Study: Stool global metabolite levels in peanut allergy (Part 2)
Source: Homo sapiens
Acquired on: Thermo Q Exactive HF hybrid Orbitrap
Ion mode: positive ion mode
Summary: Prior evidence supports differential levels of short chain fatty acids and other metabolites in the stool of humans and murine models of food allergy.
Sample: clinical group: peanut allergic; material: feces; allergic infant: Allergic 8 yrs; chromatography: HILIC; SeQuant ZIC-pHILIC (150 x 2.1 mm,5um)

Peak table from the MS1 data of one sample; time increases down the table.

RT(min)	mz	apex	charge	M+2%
7.87	156.0656	1.5e5	-	-
7.87	327.1896	1.4e5	-	-
7.87	180.0651	1.2e5	-	-
7.89	258.2050	5.2e5	-	-
7.89	140.0345	3.1e5	-	-
7.89	299.1251	3.0e5	-	-
7.89	184.1087	2.9e5	-	-
7.89	190.1074	2.7e5	-	-
7.89	291.0704	2.5e5	-	-
7.89	184.0605	2.2e5	-	-
7.89	363.2120	2.1e5	-	-
7.89	220.1550	1.8e5	-	-
7.89	251.1381	1.6e5	-	-
7.89	322.1410	1.6e5	-	-
7.89	127.0505	1.6e5	-	-
7.89	316.1564	1.6e5	-	-
7.89	84.0451	1.5e5	-	-
7.89	212.1121	1.4e5	-	-
7.89	193.1102	1.3e5	-	-
7.92	206.1031	4.5e5	-	-
7.92	194.0853	4.4e5	-	-
7.92	258.2075	4.0e5	-	-
7.92	192.1232	3.7e5	-	-
7.92	341.1343	3.5e5	-	-
7.92	333.1823	3.5e5	-	-
7.92	315.1561	3.3e5	-	-
7.92	174.0766	3.1e5	-	-
7.92	299.1219	3.1e5	-	-
7.92	273.1456	2.4e5	-	-
7.92	213.0989	2.3e5	-	-
7.92	300.1538	2.1e5	-	-
7.92	287.1614	2.0e5	-	-
7.92	311.1979	1.9e5	-	-
7.92	327.1930	1.7e5	-	-
7.92	258.0984	1.7e5	-	-
7.92	198.1042	1.7e5	-	-
7.92	303.1562	1.7e5	-	-
7.92	295.1289	1.4e5	-	-
7.92	215.1394	1.4e5	-	-
7.92	269.1132	1.4e5	-	-
